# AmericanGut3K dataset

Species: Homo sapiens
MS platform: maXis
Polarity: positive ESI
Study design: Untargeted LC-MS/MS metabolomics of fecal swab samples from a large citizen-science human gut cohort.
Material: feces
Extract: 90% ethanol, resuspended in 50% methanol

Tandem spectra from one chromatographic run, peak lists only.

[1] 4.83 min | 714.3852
343.1635 -- 10
375.1694 -- 10
377.1672 -- 9
392.1946 -- 21
423.1736 -- 10
424.1709 -- 9
425.1744 -- 11
431.2775 -- 10
446.2072 -- 15
452.2085 -- 9
464.2185 -- 66
465.2173 -- 14
466.2314 -- 23
589.2986 -- 100
590.3109 -- 37
694.0458 -- 11
712.3657 -- 11
714.3887 -- 85

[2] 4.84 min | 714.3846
124.1130 -- 13
182.0796 -- 6
299.2004 -- 6
301.1584 -- 7
350.1592 -- 6
392.1955 -- 11
406.2123 -- 6
423.1728 -- 20
425.1718 -- 8
464.2213 -- 64
465.2242 -- 25
466.2275 -- 22
589.2955 -- 80
590.2262 -- 7
590.3027 -- 34
591.2949 -- 7
630.4257 -- 7
714.3832 -- 100

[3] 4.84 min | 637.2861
207.1151 -- 9
255.1131 -- 10
257.1295 -- 16
273.1644 -- 13
299.1445 -- 13
301.1560 -- 100
302.1585 -- 18
303.1347 -- 19
328.1419 -- 16
329.1443 -- 15
371.1608 -- 9
429.1650 -- 31
430.1708 -- 8
431.1811 -- 36
516.2415 -- 22
517.2360 -- 8
635.2630 -- 17
637.2863 -- 88

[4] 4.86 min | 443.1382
150.0907 -- 100
151.0953 -- 12
216.1836 -- 5
295.1250 -- 6
295.1694 -- 7
319.2459 -- 6
338.1839 -- 6
385.1813 -- 49
386.1799 -- 6
386.2119 -- 5
397.1472 -- 5
405.0928 -- 6
407.1590 -- 68
408.1668 -- 9
409.1819 -- 8
427.2910 -- 7
441.2448 -- 6
443.1398 -- 54

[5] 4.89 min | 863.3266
124.1126 -- 6
140.1049 -- 3
191.0288 -- 4
373.1482 -- 4
385.1816 -- 6
403.1953 -- 10
421.1711 -- 7
423.1663 -- 4
439.1653 -- 100
440.1676 -- 31
441.1031 -- 4
441.1638 -- 42
442.1715 -- 10
443.1510 -- 7
445.1663 -- 4
675.0515 -- 4
861.3265 -- 36
863.3342 -- 24

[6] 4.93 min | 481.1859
82.0702 -- 3
124.1127 -- 41
125.1138 -- 6
165.1111 -- 3
187.1464 -- 3
270.1461 -- 3
297.1797 -- 4
299.1412 -- 6
335.1542 -- 4
375.1682 -- 9
376.1747 -- 3
402.1841 -- 10
423.1722 -- 100
424.1706 -- 23
425.1694 -- 42
426.1689 -- 14
479.2436 -- 4
479.3001 -- 4

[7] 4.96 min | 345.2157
103.8797 -- 9
113.0596 -- 8
119.0911 -- 9
133.0818 -- 8
146.0611 -- 13
147.0572 -- 6
184.0786 -- 11
219.0784 -- 8
244.1265 -- 6
283.2250 -- 8
285.1985 -- 29
291.8113 -- 7
299.1926 -- 8
310.1905 -- 6
327.1985 -- 12
328.1806 -- 6
343.1372 -- 9
345.2149 -- 100

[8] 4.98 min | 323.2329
117.0738 -- 10
139.0369 -- 7
168.1376 -- 6
182.1535 -- 8
184.1359 -- 6
219.0795 -- 8
223.1828 -- 100
227.0846 -- 9
232.1034 -- 8
248.1963 -- 7
255.0119 -- 9
261.1420 -- 8
263.1199 -- 6
265.0222 -- 9
271.1633 -- 11
275.1293 -- 7
321.1685 -- 20
323.2314 -- 94

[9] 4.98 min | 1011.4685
283.3224 -- 14
333.1778 -- 14
346.1894 -- 15
392.2008 -- 14
406.2035 -- 11
425.1652 -- 21
464.2211 -- 58
465.2250 -- 49
522.1458 -- 16
585.2509 -- 13
588.2990 -- 21
589.3026 -- 100
590.3107 -- 46
591.2972 -- 16
599.9636 -- 11
711.1056 -- 11
1009.4759 -- 16
1011.4538 -- 43

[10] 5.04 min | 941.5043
187.1497 -- 10
243.1550 -- 10
323.1017 -- 10
381.3149 -- 18
410.3449 -- 10
421.3428 -- 39
422.3403 -- 15
425.1645 -- 13
439.3603 -- 100
440.3608 -- 24
441.3715 -- 17
597.3799 -- 27
615.3909 -- 22
633.3813 -- 16
634.4053 -- 19
779.4673 -- 11
795.4628 -- 22
796.4574 -- 10

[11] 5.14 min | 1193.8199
355.2635 -- 3
373.2747 -- 5
374.2760 -- 2
391.2868 -- 5
392.2881 -- 2
408.3089 -- 3
413.2662 -- 100
414.2707 -- 28
415.2702 -- 4
431.2771 -- 2
608.4086 -- 2
608.9146 -- 3
803.5443 -- 32
804.0493 -- 2
804.5452 -- 14
805.5461 -- 4

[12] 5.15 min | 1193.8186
355.2602 -- 3
373.2713 -- 3
391.2833 -- 5
392.2907 -- 3
408.3100 -- 3
413.2667 -- 100
414.2734 -- 22
415.2732 -- 4
608.3958 -- 2
608.9100 -- 2
803.5447 -- 24
804.5486 -- 14
805.5440 -- 5
1193.8198 -- 3
